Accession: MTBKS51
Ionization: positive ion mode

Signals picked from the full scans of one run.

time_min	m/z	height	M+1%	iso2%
16.35	557.465	9.4e1	-	-
16.35	565.550	8.2e1	-	-
16.35	516.438	6.8e1	-	-
16.35	371.278	6.7e1	-	-
16.35	654.613	6.7e1	-	-
16.35	969.693	6.5e1	-	-
16.35	368.308	5.7e1	-	-
16.35	412.388	5.0e1	-	-
16.35	717.586	4.7e1	-	-
16.36	568.571	1.0e2	-	-
16.36	648.639	8.5e1	-	-
16.36	964.719	7.3e1	62	-
16.36	660.511	6.1e1	-	-
16.36	460.378	4.9e1	-	-
16.36	934.705	4.9e1	-	-
16.36	398.376	4.6e1	-	-
16.36	597.616	3.6e1	-	-
16.37	491.409	1.2e2	-	-
16.37	588.538	1.1e2	-	-
16.37	577.537	1.1e2	-	-
16.37	598.529	9.3e1	-	-
16.37	496.478	7.5e1	-	-
16.37	660.646	7.3e1	-	-
16.37	664.661	6.3e1	-	-
16.37	674.668	5.7e1	-	-
16.37	500.419	5.6e1	-	-
16.37	349.293	4.6e1	-	-
16.37	444.341	4.5e1	-	-
16.37	621.420	3.6e1	-	-
16.37	243.885	3.5e1	-	-
16.38	574.524	1.2e2	-	-
16.38	455.389	1.1e2	-	-
16.38	489.404	1.0e2	-	-
16.38	479.430	9.4e1	-	-
16.38	443.342	9.1e1	-	-
16.38	515.426	8.8e1	-	-
16.38	544.467	7.4e1	-	-
16.38	419.336	6.0e1	-	-
16.38	926.651	5.6e1	-	-
16.38	182.967	4.4e1	-	-
16.38	223.992	3.7e1	-	-
16.38	417.323	3.7e1	-	-
16.39	920.701	1.2e2	63	30
16.39	556.450	1.1e2	-	-
16.39	546.493	1.0e2	-	-
16.39	543.446	1.0e2	-	-
16.39	634.624	9.5e1	-	-
16.39	422.374	9.1e1	-	-
16.39	461.377	8.9e1	-	-
16.39	394.345	8.8e1	-	-
16.39	559.475	8.8e1	-	-
16.39	644.497	5.8e1	-	-
16.39	470.465	5.5e1	-	-
16.39	702.690	3.7e1	-	-
16.40	380.325	9.5e1	-	-
16.40	685.538	9.3e1	-	-
16.40	469.361	7.9e1	-	-
16.40	439.392	7.7e1	-	-
16.40	273.171	6.8e1	-	-
16.40	630.468	6.1e1	-	-
16.40	941.638	4.1e1	-	-
16.40	883.611	3.5e1	-	-
16.40	102.094	3.4e1	-	-
16.41	554.556	9.9e1	50	-
16.41	890.685	6.9e1	-	-
16.41	429.316	6.7e1	-	-
16.41	217.106	6.3e1	-	-
16.41	186.983	4.4e1	-	-
16.41	804.609	3.9e1	-	-
16.41	458.367	3.8e1	-	-
16.41	704.701	3.7e1	-	-
16.41	408.361	8.9e1	-	-
16.41	630.592	7.0e1	-	-
16.41	533.364	5.3e1	-	-
16.41	420.359	5.2e1	-	-
16.41	610.185	4.5e1	-	-
16.41	195.126	4.4e1	-	-
16.41	556.581	3.6e1	-	-
16.42	620.604	1.2e2	44	-
16.42	512.414	1.1e2	-	-
16.42	494.453	1.1e2	-	-
16.42	453.402	1.0e2	-	-
16.42	437.376	8.8e1	-	-
16.42	481.439	8.8e1	-	-
16.42	897.598	5.5e1	-	-
16.42	742.618	5.4e1	-	-
16.42	683.558	4.9e1	-	-
16.42	500.407	4.4e1	-	-
16.42	195.123	4.0e1	-	-
16.42	716.703	3.9e1	-	-
16.42	413.388	3.2e1	-	-
16.43	563.512	1.2e2	-	-
16.43	542.439	1.1e2	-	-
16.43	477.409	9.7e1	-	-
16.43	466.416	9.4e1	-	-
16.43	622.622	9.1e1	-	-
16.43	411.365	8.4e1	-	-
16.43	846.658	7.8e1	-	-
16.43	668.591	7.6e1	-	-
16.43	853.572	6.0e1	-	-
16.43	486.396	5.9e1	-	-
16.43	690.677	5.6e1	-	-
16.43	511.505	5.3e1	-	-
16.43	355.299	4.6e1	-	-
16.44	571.472	1.1e2	-	-
16.44	532.475	9.8e1	-	-
16.44	626.542	8.4e1	-	-
16.44	490.435	8.2e1	-	-
16.44	425.377	7.8e1	-	-
16.44	603.560	7.1e1	-	-
16.44	354.287	6.2e1	-	-
16.44	384.354	4.6e1	-	-
16.44	465.335	4.3e1	-	-
16.44	338.340	3.9e1	-	-
16.44	472.380	3.9e1	-	-
16.45	702.549	1.1e2	-	-
16.45	642.561	9.0e1	-	-
16.45	561.510	7.6e1	-	-
16.45	448.390	7.2e1	-	-
16.45	504.443	7.0e1	-	-
16.45	567.453	6.3e1	-	-
16.45	398.370	5.0e1	-	-
16.45	427.394	5.0e1	-	-
16.45	661.643	4.3e1	-	-
16.46	459.353	1.1e2	-	-
16.46	464.415	9.2e1	-	-
16.46	555.462	8.6e1	-	-
16.46	674.655	5.8e1	-	-
16.46	716.550	4.8e1	-	-
16.46	711.597	4.6e1	-	-
16.46	461.276	3.8e1	-	-
16.46	370.340	3.5e1	-	-
16.47	527.435	1.1e2	-	-
16.47	568.580	1.0e2	-	-
16.47	670.587	9.9e1	-	-
16.47	487.383	9.5e1	-	-
16.47	496.480	9.2e1	-	-
16.47	582.591	9.2e1	-	-
16.47	435.367	9.0e1	-	-
16.47	583.504	8.1e1	-	-
16.47	540.432	7.6e1	-	-
16.47	553.551	7.3e1	-	-
16.47	575.426	5.4e1	-	-
16.47	511.397	5.4e1	-	-
16.47	460.383	5.3e1	-	-
16.47	619.454	5.2e1	-	-
16.47	760.603	4.5e1	-	-
16.47	143.961	3.5e1	-	-
16.47	590.552	1.3e2	-	-
16.47	491.430	8.5e1	-	-
16.47	492.436	7.9e1	-	-
16.47	553.541	7.8e1	-	-
16.47	802.623	7.4e1	70	-
16.47	712.629	6.9e1	-	-
16.47	476.417	6.7e1	-	-
16.47	809.552	6.7e1	-	-
16.47	462.391	6.7e1	-	-
16.47	660.504	6.4e1	-	-
16.47	735.431	5.9e1	-	-
16.47	419.346	5.6e1	-	-
16.47	103.958	4.7e1	-	-
16.47	369.315	4.6e1	-	-
16.47	417.321	3.5e1	-	-
16.48	515.430	9.1e1	-	-
16.48	450.400	8.7e1	-	-
16.48	802.633	8.6e1	-	-
16.48	635.597	7.5e1	-	-
16.48	567.561	7.4e1	-	-
16.48	367.307	7.3e1	-	-
16.48	397.345	7.2e1	-	-
16.48	291.254	6.3e1	-	-
16.48	759.600	5.3e1	-	-
16.48	469.453	4.3e1	-	-
16.48	140.999	3.7e1	-	-
16.49	648.626	9.5e1	-	-
16.49	368.316	7.4e1	-	-
16.49	462.402	7.1e1	-	-
16.49	392.307	6.5e1	-	-
16.49	407.332	5.2e1	-	-
16.50	618.594	9.6e1	-	-
16.50	520.482	9.5e1	-	-
16.50	273.166	8.2e1	-	-
16.50	650.657	6.6e1	-	-
16.50	686.532	6.6e1	-	-
16.50	471.372	6.4e1	-	-
16.50	354.289	5.6e1	-	-
16.50	791.623	4.6e1	-	-
16.50	322.296	3.6e1	-	-
16.51	634.613	1.1e2	-	-
16.51	494.462	9.2e1	-	-
16.51	466.423	8.9e1	-	-
16.51	758.600	8.5e1	-	-
16.51	595.592	7.4e1	-	-
16.51	644.508	6.9e1	-	-
16.51	765.524	6.9e1	-	-
16.51	470.467	4.6e1	-	-
16.51	876.660	4.4e1	-	-
16.51	795.557	4.1e1	-	-
16.52	543.442	1.0e2	-	-
16.52	685.552	9.6e1	-	-
